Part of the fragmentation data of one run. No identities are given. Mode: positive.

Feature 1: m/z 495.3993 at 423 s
#m/z,height
168.936,0.05
178.958,0.05
246.979,0.08
308.948,0.42
309.963,0.05
310.910,0.04
364.998,0.06
420.995,0.53
421.975,0.15
433.038,1.00
434.053,0.23
435.014,0.08
457.082,0.07
477.079,0.09

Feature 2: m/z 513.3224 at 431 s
#m/z,height
208.974,0.02
324.951,0.07
437.090,0.05
453.106,1.00
454.104,0.30
455.090,0.04
495.055,0.21
496.044,0.04

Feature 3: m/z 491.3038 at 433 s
#m/z,height
306.956,0.16
308.979,0.14
359.045,0.51
360.109,0.18
377.097,0.40
378.081,0.19
395.083,1.00
396.133,0.35
413.018,0.55
431.099,0.25
454.821,0.37
455.095,0.76
471.915,0.16
473.083,0.36

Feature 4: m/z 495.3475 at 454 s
#m/z,height
248.915,0.45
294.998,0.59
309.018,0.51
368.937,0.64
386.967,1.00
387.999,0.23
391.038,0.33
420.965,0.30
433.140,0.85
434.962,0.63
435.133,0.21
451.112,0.22
461.029,0.26
463.072,0.40

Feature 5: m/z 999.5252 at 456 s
#m/z,height
455.138,0.67
456.227,0.33
481.079,0.57
482.128,0.31
483.071,1.00
484.098,0.50
486.081,0.77
487.112,0.43
509.157,0.31
525.091,0.27
539.106,0.27
565.158,0.33
567.154,0.32
754.360,0.27

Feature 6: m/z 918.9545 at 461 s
#m/z,height
311.974,0.04
357.948,0.10
450.031,0.02
451.089,0.03
468.106,0.04
484.157,0.06
485.168,0.08
486.091,1.00
487.071,0.75
488.081,0.15
489.105,0.09
491.103,0.04

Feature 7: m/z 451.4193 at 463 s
#m/z,height
168.960,0.06
179.000,0.04
209.002,0.07
246.957,0.06
308.953,0.20
309.921,0.04
310.948,0.04
321.016,0.03
377.008,0.50
378.004,0.08
389.021,1.00
390.023,0.20
391.012,0.04
432.996,0.08

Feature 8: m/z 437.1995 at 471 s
#m/z,height
170.959,0.06
193.022,0.05
208.982,0.17
302.964,1.00
303.894,0.11
363.134,0.05
381.081,0.08
399.113,0.09
401.059,0.06
406.910,0.16
417.101,0.06
417.858,0.08
418.463,0.06
418.960,0.08

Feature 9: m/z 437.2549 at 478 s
#m/z,height
136.885,0.20
162.977,0.17
168.865,0.17
190.897,0.20
208.905,0.17
242.928,0.21
251.037,0.27
259.053,0.18
302.880,1.00
308.085,0.22
324.959,0.22
392.147,0.17
400.057,0.23
400.959,0.21

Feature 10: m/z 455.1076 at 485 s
#m/z,height
133.047,0.12
135.002,0.10
151.010,0.16
163.052,0.11
168.973,0.24
181.025,0.10
182.932,0.16
190.962,0.09
209.000,1.00
226.999,0.43
244.991,0.10
268.938,0.47
286.907,0.12
437.018,0.13

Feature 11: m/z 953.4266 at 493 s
#m/z,height
436.983,0.34
463.124,0.08
479.080,0.22
480.043,0.08
481.114,0.81
482.080,0.28
493.084,0.09
495.087,1.00
496.112,0.21
497.062,0.11
509.078,0.14
523.188,0.08
537.151,0.09
539.169,0.24

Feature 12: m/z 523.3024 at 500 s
#m/z,height
226.838,0.40
309.167,0.48
310.943,0.50
373.228,0.52
391.069,0.96
449.163,0.66
451.116,0.35
461.119,0.61
462.195,0.56
477.098,1.00
480.023,0.55
481.212,0.37
491.000,0.76
493.026,0.46

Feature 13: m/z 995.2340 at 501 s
#m/z,height
479.117,0.06
495.053,0.22
496.192,0.04
497.101,0.05
507.094,0.10
509.099,1.00
510.047,0.09
521.155,0.12
523.153,0.10
537.108,0.05
539.155,0.08
934.423,0.05
975.505,0.08
977.614,0.06

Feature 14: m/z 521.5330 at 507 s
#m/z,height
237.009,0.08
244.870,0.07
252.740,0.07
306.960,0.45
309.001,0.11
324.873,0.10
389.026,0.09
417.083,0.57
459.997,0.08
461.070,1.00
462.050,0.23
477.028,0.14
501.207,0.07
502.961,0.08

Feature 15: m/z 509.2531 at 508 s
#m/z,height
182.127,0.08
309.024,0.07
338.881,0.19
375.069,1.00
376.072,0.27
384.181,0.08
411.709,0.08
416.951,0.07
418.096,0.09
448.061,0.06
448.967,0.08
473.023,0.16
478.977,0.12
480.008,0.09

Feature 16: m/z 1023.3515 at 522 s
#m/z,height
521.144,0.28
522.185,0.10
523.147,1.00
524.170,0.14
524.961,0.03
603.705,0.03
604.217,0.05
604.437,0.03

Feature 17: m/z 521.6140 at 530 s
#m/z,height
168.923,0.09
246.951,0.24
306.882,0.97
307.931,0.19
399.016,0.07
417.057,0.63
418.062,0.22
419.009,0.07
459.116,0.07
461.014,1.00
462.049,0.34
463.070,0.07
476.991,0.14
505.033,0.07

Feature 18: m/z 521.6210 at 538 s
#m/z,height
246.866,0.20
279.055,0.19
306.898,0.42
308.911,0.20
345.115,0.21
389.099,0.23
417.083,0.37
419.009,1.00
438.991,0.22
439.837,0.25
459.124,0.21
461.025,0.44
461.950,0.18
463.074,0.51

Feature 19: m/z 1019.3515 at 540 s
#m/z,height
475.928,0.21
517.126,0.24
519.077,0.31
521.080,1.00
522.121,0.34
561.158,0.29
563.197,0.58
564.257,0.21
857.086,0.26
938.349,0.28
956.414,0.22
983.330,0.23
1000.394,0.40
1002.425,0.23

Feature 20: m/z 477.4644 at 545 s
#m/z,height
290.891,1.00
292.924,0.05
373.071,0.29
414.960,0.06
416.974,0.07
427.990,0.05
432.806,0.10
433.000,0.06
455.870,0.07
456.852,0.06
457.064,0.08
457.555,0.05
460.099,0.06
461.084,0.06

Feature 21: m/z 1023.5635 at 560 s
#m/z,height
409.116,0.11
507.553,0.10
521.159,0.26
523.106,1.00
524.118,0.40
525.087,0.31
550.920,0.11
726.115,0.11
796.930,0.14
939.924,0.14
945.809,0.14
977.065,0.12
985.435,0.12
989.617,0.13

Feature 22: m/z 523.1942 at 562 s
#m/z,height
208.980,0.25
225.044,0.15
266.974,0.18
351.836,0.17
391.072,1.00
420.089,0.27
430.897,0.16
461.050,0.19
462.879,0.17
463.129,0.38
464.070,0.13
474.991,0.13
478.017,0.18
505.084,0.26

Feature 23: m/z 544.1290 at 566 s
#m/z,height
267.035,0.05
269.022,0.05
341.994,0.06
365.119,0.19
366.148,0.07
375.172,0.06
393.097,1.00
394.089,0.28
401.989,0.09
409.063,0.07
411.145,0.28
412.112,0.09
526.139,0.34
527.164,0.11

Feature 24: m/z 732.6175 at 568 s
#m/z,height
251.913,0.06
298.191,0.41
388.089,0.05
414.082,0.12
414.905,0.05
495.076,0.41
496.044,0.10
671.334,0.06
696.961,0.05
700.313,1.00
701.338,0.27
713.180,0.08
714.025,0.05
714.351,0.05

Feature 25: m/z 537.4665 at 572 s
#m/z,height
172.959,0.05
174.959,0.05
223.178,0.05
262.958,0.44
264.023,0.07
274.960,0.05
322.926,0.44
324.025,0.10
439.022,0.05
451.147,0.10
477.115,1.00
478.049,0.28
479.224,0.13
535.305,0.05

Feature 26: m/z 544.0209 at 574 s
#m/z,height
204.002,0.22
239.082,0.26
382.145,0.18
393.079,0.52
394.111,0.24
401.007,0.17
409.120,1.00
410.125,0.42
411.073,0.26
411.994,0.17
496.033,0.15
498.154,0.26
524.133,0.16
525.117,0.15

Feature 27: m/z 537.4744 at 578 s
#m/z,height
218.147,0.60
260.991,0.60
322.911,0.73
323.988,0.43
331.038,0.63
424.167,0.45
456.022,0.56
456.938,0.81
457.086,0.42
476.989,0.41
478.068,1.00
492.978,0.50
506.868,0.64
509.366,0.50

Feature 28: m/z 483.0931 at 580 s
#m/z,height
134.991,0.08
209.000,1.00
210.007,0.12
213.177,0.07
226.985,0.09
228.897,0.07
257.772,0.08
263.053,0.10
266.085,0.10
291.056,0.10
311.053,0.07
463.043,0.17
465.040,0.11
466.990,0.07

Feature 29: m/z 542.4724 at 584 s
#m/z,height
172.989,0.04
187.001,0.05
190.982,0.09
240.903,0.04
249.015,0.19
266.968,0.08
283.057,0.04
363.136,0.05
375.106,1.00
376.066,0.27
392.092,0.12
409.113,0.14
410.198,0.05
524.238,0.05

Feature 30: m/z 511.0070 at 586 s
#m/z,height
162.999,0.12
209.014,1.00
243.115,0.05
269.024,0.05
283.897,0.06
376.103,0.06
377.073,0.30
404.897,0.05
465.116,0.08
465.991,0.08
479.052,0.10
480.085,0.08
493.116,0.20
493.963,0.13

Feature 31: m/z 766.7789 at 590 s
#m/z,height
218.934,0.04
291.012,0.12
298.997,0.05
334.898,0.08
335.091,0.06
424.959,0.05
513.030,0.04
623.213,0.06
661.345,0.05
705.312,0.09
748.374,0.04
749.374,1.00
750.408,0.32
751.481,0.08

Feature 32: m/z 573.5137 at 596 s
#m/z,height
217.063,0.04
279.009,0.12
403.153,0.05
451.141,0.10
452.110,0.04
465.094,0.09
466.114,0.03
511.200,0.14
512.201,0.04
513.173,1.00
514.124,0.33
515.144,0.05

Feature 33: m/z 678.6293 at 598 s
#m/z,height
273.076,0.04
291.059,0.15
317.053,0.06
334.953,0.07
534.799,0.04
535.142,0.05
536.192,0.05
617.126,0.08
617.416,0.06
660.419,0.05
661.290,1.00
661.740,0.03
662.278,0.31
663.421,0.07

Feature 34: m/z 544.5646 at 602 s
#m/z,height
231.022,0.13
251.014,0.13
269.017,0.11
335.031,0.10
377.143,0.97
378.102,0.22
393.095,0.12
403.033,0.12
411.092,0.16
437.019,0.12
441.015,0.11
485.141,0.77
486.075,0.21
529.155,1.00

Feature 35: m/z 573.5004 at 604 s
#m/z,height
278.996,0.14
291.039,0.03
403.046,0.03
451.077,0.09
465.112,0.10
466.279,0.02
491.130,0.02
511.173,0.12
512.091,0.02
513.121,1.00
514.115,0.35
515.147,0.06
528.969,0.03
556.341,0.03

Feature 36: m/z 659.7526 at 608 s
#m/z,height
232.018,0.29
282.950,0.16
300.985,0.10
303.119,0.43
359.099,0.20
377.050,0.23
400.116,0.11
428.133,0.24
495.227,0.15
513.176,0.27
624.319,0.13
641.353,0.47
642.331,1.00
643.277,0.41

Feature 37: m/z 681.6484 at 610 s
#m/z,height
424.184,0.16
534.304,0.13
535.252,0.40
536.283,0.29
537.258,0.33
553.287,0.76
554.277,0.23
555.252,0.78
636.355,0.99
637.343,0.38
638.334,1.00
664.309,0.79
665.319,0.30
666.326,0.64

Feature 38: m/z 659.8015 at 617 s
#m/z,height
231.936,0.28
303.094,0.40
348.995,0.26
513.240,0.20
515.013,0.24
541.275,0.59
571.264,0.27
578.169,0.24
640.138,0.79
641.017,0.33
641.285,0.55
642.294,1.00
643.292,0.45
644.182,0.44

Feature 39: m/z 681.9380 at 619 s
#m/z,height
361.876,0.19
535.221,0.33
536.168,0.23
537.249,0.64
553.150,0.37
555.281,1.00
636.301,0.43
638.253,0.68
638.448,0.44
639.398,0.19
662.335,0.22
664.210,0.22
665.281,0.22
666.354,0.51

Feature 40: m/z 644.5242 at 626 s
#m/z,height
257.046,0.46
292.772,0.44
313.085,0.41
380.991,0.54
392.149,0.45
494.053,0.43
510.710,0.44
532.834,0.77
567.146,0.72
625.213,0.68
626.309,0.58
626.995,0.59
627.320,1.00
628.223,0.46

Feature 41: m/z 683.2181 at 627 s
#m/z,height
314.987,0.15
349.865,0.11
391.148,0.13
402.990,0.10
555.283,0.13
603.367,0.14
623.244,0.11
636.237,0.21
638.351,0.14
663.389,0.17
664.463,0.33
665.220,0.13
666.183,0.16
666.580,1.00

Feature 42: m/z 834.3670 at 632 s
#m/z,height
435.048,0.04
539.117,1.00
540.093,0.22
541.224,0.04
635.231,0.29
636.210,0.09
725.260,0.04
726.400,0.02
755.409,0.02
772.272,0.04
773.469,0.12
774.345,0.12
775.387,0.04
817.529,0.03

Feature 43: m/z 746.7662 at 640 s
#m/z,height
451.005,0.07
459.113,0.08
503.077,0.05
503.946,0.04
546.726,0.05
547.132,1.00
548.177,0.26
629.328,0.13
663.100,0.05
685.335,0.06
727.346,0.05
729.290,0.04
729.472,0.04
730.250,0.04

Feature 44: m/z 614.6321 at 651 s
#m/z,height
220.923,0.12
251.022,0.13
308.892,0.09
313.022,0.10
415.095,1.00
415.966,0.12
505.208,0.10
529.230,0.09
553.134,0.19
555.200,0.28
595.305,0.10
597.248,0.48
597.417,0.12
598.272,0.10

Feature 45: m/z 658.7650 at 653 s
#m/z,height
270.972,0.16
415.084,0.10
429.990,0.11
455.051,0.12
459.096,0.85
460.067,0.19
482.128,0.10
509.416,0.11
569.255,0.11
580.048,0.16
597.178,0.24
627.209,0.11
641.316,1.00
642.323,0.42

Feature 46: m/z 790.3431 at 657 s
#m/z,height
361.993,0.05
461.116,0.04
495.078,1.00
496.054,0.22
507.085,0.04
708.306,0.04
728.317,0.17
729.249,0.08
729.424,0.09
730.275,0.04
732.422,0.07
745.475,0.06
755.336,0.04
771.366,0.06

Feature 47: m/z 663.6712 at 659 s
#m/z,height
368.912,0.43
377.007,0.32
405.029,0.45
481.046,0.32
523.428,0.29
524.155,0.34
540.933,0.58
551.108,1.00
581.223,0.31
582.250,0.31
607.237,0.52
608.247,0.29
645.268,0.54
647.267,0.30

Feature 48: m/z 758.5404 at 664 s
#m/z,height
272.085,0.21
345.931,0.33
347.960,0.30
348.928,0.21
465.009,0.30
577.265,0.24
675.281,0.21
722.405,1.00
723.460,0.50
728.296,0.21
739.336,0.20
739.518,0.31
740.333,0.20
741.375,0.31

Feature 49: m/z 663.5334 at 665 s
#m/z,height
438.928,0.30
478.898,0.36
481.097,0.36
482.523,0.29
491.147,0.29
523.350,0.92
537.189,0.28
543.237,0.96
551.174,1.00
552.120,0.26
581.959,0.27
590.890,0.37
605.649,0.25
607.346,0.83

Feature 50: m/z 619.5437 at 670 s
#m/z,height
238.918,0.02
499.207,1.00
500.202,0.29
501.178,0.03
515.248,0.02
539.210,0.11
540.281,0.03

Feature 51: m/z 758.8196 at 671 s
#m/z,height
345.957,0.20
349.048,0.19
547.120,1.00
578.310,0.31
580.408,0.17
696.310,0.18
697.302,0.19
699.320,0.38
722.339,0.43
723.286,0.16
726.343,0.27
739.277,0.18
740.277,0.16
740.526,0.44

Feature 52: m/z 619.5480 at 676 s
#m/z,height
455.179,0.07
499.198,1.00
500.199,0.34
501.211,0.07
515.167,0.04
531.191,0.04
533.196,0.05
537.170,0.03
539.167,0.14
539.418,0.03
540.203,0.06
541.110,0.03
601.174,0.05
602.160,0.04

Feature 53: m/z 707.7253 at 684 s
#m/z,height
271.096,0.06
371.038,0.05
425.011,0.05
450.986,0.04
587.311,1.00
588.292,0.27
589.297,0.04
646.324,0.05
647.228,0.04
648.325,0.04
663.459,0.09
664.349,0.08
666.255,0.05
689.102,0.06

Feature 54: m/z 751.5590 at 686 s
#m/z,height
455.233,0.14
539.992,0.09
552.407,0.12
553.380,0.11
570.466,0.13
631.328,1.00
632.423,0.39
661.356,0.18
672.255,0.10
691.270,0.10
732.485,0.24
735.316,0.11
749.406,0.15
749.672,0.19

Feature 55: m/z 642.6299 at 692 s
#m/z,height
308.950,0.04
328.973,0.03
408.983,0.09
443.018,0.05
444.011,0.05
461.023,0.91
462.033,0.31
463.007,0.10
579.168,0.09
580.202,0.04
596.385,0.04
597.168,1.00
598.130,0.31
599.123,0.06

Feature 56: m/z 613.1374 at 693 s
#m/z,height
396.915,0.10
415.085,0.08
460.931,0.15
462.035,0.10
465.109,0.10
531.092,0.67
532.068,0.59
533.151,0.20
579.077,0.08
593.195,0.07
593.375,0.09
594.278,0.15
595.385,0.18
597.139,1.00

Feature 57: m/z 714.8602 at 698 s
#m/z,height
622.348,0.03
623.312,0.05
638.385,0.03
640.368,0.46
641.353,0.25
642.359,0.02
666.333,0.03
694.542,0.07
695.176,0.02
696.326,1.00
696.655,0.13
697.259,0.38
697.468,0.06

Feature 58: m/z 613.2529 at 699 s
#m/z,height
264.806,0.32
479.175,0.48
527.022,0.33
527.991,0.27
530.987,0.25
532.259,0.42
567.247,1.00
568.275,0.29
593.342,0.29
594.152,0.45
594.439,0.34
595.177,0.43
596.352,0.77
611.323,0.41

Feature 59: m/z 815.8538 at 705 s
#m/z,height
521.078,0.07
522.141,0.06
523.096,0.11
707.403,0.04
708.411,0.04
755.379,1.00
756.385,0.47
757.399,0.09
779.596,0.03
780.352,0.02
785.457,0.02
796.397,0.02
797.076,0.03

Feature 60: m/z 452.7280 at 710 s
#m/z,height
172.096,0.07
184.144,0.05
310.238,0.11
312.218,1.00
313.230,0.21
314.193,0.04

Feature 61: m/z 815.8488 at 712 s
#m/z,height
521.125,0.09
522.122,0.04
523.143,0.11
544.078,0.03
707.334,0.05
755.344,1.00
756.335,0.47
757.319,0.12
779.477,0.03
780.482,0.02
797.427,0.02
798.478,0.04

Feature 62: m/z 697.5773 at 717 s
#m/z,height
323.928,0.67
345.962,0.84
352.255,0.58
429.118,0.56
451.022,0.57
490.023,0.63
497.157,0.60
568.117,0.58
615.298,0.60
653.490,0.55
662.242,0.85
663.084,0.60
679.330,1.00
680.559,1.00

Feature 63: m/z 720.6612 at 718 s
#m/z,height
397.052,1.00
398.151,0.18
495.843,0.28
563.167,0.22
592.286,0.25
636.967,0.21
637.179,0.28
637.358,0.30
638.206,0.16
675.136,0.50
702.341,0.20
703.167,0.16
703.535,0.29
704.415,0.22

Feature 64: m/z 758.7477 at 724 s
#m/z,height
465.086,0.97
475.138,0.62
595.411,0.76
599.340,0.77
674.909,0.79
675.218,0.72
677.840,0.73
685.397,0.54
700.414,0.92
714.344,0.83
739.464,0.85
740.505,0.75
742.375,0.78
756.415,1.00

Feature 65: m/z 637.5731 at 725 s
#m/z,height
301.044,0.39
357.080,1.00
358.076,0.28
359.033,0.74
377.122,0.30
419.240,0.31
422.974,0.32
554.104,0.36
554.748,0.32
555.095,0.79
557.052,0.72
577.331,0.32
620.200,0.49
635.272,0.28

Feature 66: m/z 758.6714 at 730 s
#m/z,height
347.899,0.18
401.140,0.38
463.044,1.00
463.993,0.46
475.232,0.16
513.058,0.28
676.921,0.16
682.272,0.19
699.275,0.25
712.332,0.25
739.341,0.18
740.382,0.17
740.736,0.26
756.426,0.39

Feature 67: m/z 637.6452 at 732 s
#m/z,height
301.082,0.70
335.103,0.42
356.938,0.54
359.006,0.45
550.930,0.44
551.335,0.45
554.152,0.47
556.036,0.44
557.060,0.75
557.269,0.55
591.237,0.46
592.205,0.44
618.250,1.00
619.287,0.61

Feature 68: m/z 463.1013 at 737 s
#m/z,height
262.987,1.00
263.988,0.13
355.005,0.21
356.048,0.08
378.932,0.05

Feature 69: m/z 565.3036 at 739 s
#m/z,height
271.124,0.65
276.093,0.49
397.084,0.36
441.010,0.64
481.992,0.44
485.980,0.34
505.152,0.95
506.137,0.41
507.176,0.47
529.079,0.32
535.113,0.35
546.316,0.86
547.216,0.41
548.337,1.00

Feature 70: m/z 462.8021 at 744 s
#m/z,height
254.957,0.02
263.029,0.49
264.084,0.08
295.339,0.03
355.027,1.00
356.000,0.10
378.866,0.07
431.157,0.14

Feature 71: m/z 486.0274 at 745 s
#m/z,height
164.896,0.06
168.992,0.06
227.803,0.07
228.845,0.74
285.022,0.08
285.928,0.08
315.040,1.00
316.095,0.13
317.053,0.07
318.110,0.10
405.178,0.07
427.209,0.09
440.976,0.08
448.129,0.10

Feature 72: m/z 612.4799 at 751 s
#m/z,height
270.897,0.44
274.925,0.53
304.102,0.65
317.193,0.41
331.054,0.39
410.928,0.34
426.980,0.34
455.272,0.45
464.995,0.38
531.213,0.41
549.240,0.37
593.226,1.00
593.458,0.40
595.210,0.41

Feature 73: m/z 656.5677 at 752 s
#m/z,height
319.040,0.48
375.014,0.31
431.130,0.33
465.084,0.28
495.237,0.34
555.158,0.34
572.967,1.00
574.049,0.68
575.005,0.71
576.083,0.74
597.329,0.31
598.209,0.41
612.116,0.31
616.366,0.29

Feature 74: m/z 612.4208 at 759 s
#m/z,height
255.050,0.69
256.098,0.15
275.007,0.07
283.135,1.00
284.096,0.25
285.119,0.07
312.205,0.08
330.994,0.08
445.076,0.08
529.113,0.08
551.197,0.07
552.147,0.06
576.238,0.12
595.305,0.09

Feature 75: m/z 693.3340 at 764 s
#m/z,height
442.957,0.07
461.054,0.09
513.511,0.08
567.482,0.08
578.633,0.07
579.117,0.70
580.145,0.88
581.103,0.21
611.193,1.00
612.207,0.75
612.989,0.12
613.203,0.11
614.169,0.12
689.414,0.09

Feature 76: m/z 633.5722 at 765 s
#m/z,height
467.049,0.03
499.090,0.07
601.183,1.00
602.171,0.37
603.158,0.15
615.408,0.02
616.443,0.03

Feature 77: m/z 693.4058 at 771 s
#m/z,height
332.866,0.49
392.022,0.52
406.991,0.48
439.045,1.00
459.053,0.61
519.196,0.68
542.209,0.66
579.090,0.77
611.238,0.53
613.239,0.88
631.366,0.47
634.209,0.61
635.283,0.49
691.289,0.51

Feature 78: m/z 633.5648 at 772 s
#m/z,height
432.918,0.09
499.113,0.13
550.302,0.13
553.305,0.12
575.515,0.08
591.210,0.08
600.149,0.14
601.195,1.00
602.178,0.29
603.185,0.19
614.302,0.13
615.299,0.11
616.387,0.11
617.362,0.12

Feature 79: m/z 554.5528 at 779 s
#m/z,height
234.954,0.40
239.887,0.33
240.865,0.36
270.117,0.96
271.088,0.42
283.026,0.57
283.236,0.37
298.112,0.66
311.140,1.00
312.076,0.62
422.909,0.28
472.879,0.59
475.163,0.52
539.106,0.38

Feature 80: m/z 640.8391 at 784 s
#m/z,height
255.083,0.05
283.130,1.00
284.177,0.19
311.098,0.04
329.140,0.02
467.042,0.02
476.916,0.02
557.016,0.03
559.223,0.06
578.884,0.02
579.194,0.02
596.228,0.02
597.175,0.20
597.380,0.03

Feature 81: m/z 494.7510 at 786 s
#m/z,height
177.016,0.17
238.866,0.11
270.133,1.00
271.109,0.21
283.038,0.20
315.116,0.08
350.991,0.09
354.334,0.11
430.897,0.08
449.139,0.16
451.108,0.19
461.053,0.11
477.367,0.08
478.368,0.18

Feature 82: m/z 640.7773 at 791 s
#m/z,height
212.847,0.14
255.155,0.15
283.097,1.00
356.085,0.11
375.022,0.11
384.992,0.12
538.334,0.11
551.148,0.17
557.141,0.17
559.309,0.17
580.366,0.10
597.285,0.33
605.217,0.10
621.226,0.12

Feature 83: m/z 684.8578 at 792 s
#m/z,height
282.090,0.08
322.865,0.04
375.367,0.05
559.241,0.05
562.272,0.05
603.300,0.07
604.165,0.05
648.493,0.06
648.692,0.10
649.603,0.14
650.347,0.05
666.602,1.00
667.650,0.75
668.641,0.11

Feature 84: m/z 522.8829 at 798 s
#m/z,height
270.165,0.87
271.198,0.10
272.168,0.02
297.140,0.03
298.202,1.00
299.186,0.18
441.116,0.02

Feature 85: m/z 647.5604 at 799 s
#m/z,height
217.022,0.16
346.981,0.16
385.133,0.18
386.011,0.22
441.050,0.74
442.174,0.21
477.053,0.20
485.217,1.00
486.245,0.36
527.304,0.28
565.172,0.21
591.317,0.45
592.278,0.18
628.428,0.17

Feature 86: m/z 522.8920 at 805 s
#m/z,height
270.157,0.45
271.243,0.08
296.212,0.13
298.176,1.00
299.037,0.10
310.084,0.04
339.062,0.04
441.139,0.08
477.149,0.07
479.128,0.10
483.272,0.05
491.522,0.11
504.772,0.06
504.976,0.08

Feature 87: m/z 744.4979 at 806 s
#m/z,height
343.897,0.33
371.022,0.36
408.990,1.00
496.118,0.33
516.179,0.32
544.155,0.31
561.291,0.31
583.248,0.30
601.216,0.33
603.211,0.36
621.327,0.56
664.516,0.32
698.866,0.37
737.474,0.38

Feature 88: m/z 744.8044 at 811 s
#m/z,height
388.941,0.51
438.110,0.55
463.022,0.38
467.041,0.27
487.151,0.50
495.068,1.00
553.432,0.26
611.269,0.42
619.304,0.42
662.022,0.26
697.459,0.26
719.443,0.36
725.348,0.34
737.478,0.43

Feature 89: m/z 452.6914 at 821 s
#m/z,height
171.992,0.03
183.990,0.06
240.116,0.03
253.170,0.03
310.151,0.10
312.269,1.00
313.215,0.16
314.334,0.03

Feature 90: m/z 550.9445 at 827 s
#m/z,height
183.084,0.05
298.133,1.00
298.294,0.11
299.198,0.20
302.147,0.06
302.834,0.07
329.054,0.10
411.209,0.09
446.147,0.06
494.213,0.06
504.929,0.05
507.164,0.13
532.366,0.13
548.084,0.05

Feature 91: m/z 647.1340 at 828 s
#m/z,height
262.944,0.08
417.022,0.06
418.990,0.27
419.962,0.10
463.034,0.17
485.191,1.00
486.224,0.18
513.156,0.48
514.104,0.09
519.022,0.14
564.678,0.06
565.214,0.13
630.022,0.09
645.546,0.36

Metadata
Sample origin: Fungi
Instrument: amaZon X
Preparation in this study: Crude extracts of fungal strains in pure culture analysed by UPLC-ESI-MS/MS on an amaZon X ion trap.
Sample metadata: setting: root endosphere isolate; method: UPLC-ESI-MS/MS, amaZon X; material: crude extract of pure fungal culture
Title: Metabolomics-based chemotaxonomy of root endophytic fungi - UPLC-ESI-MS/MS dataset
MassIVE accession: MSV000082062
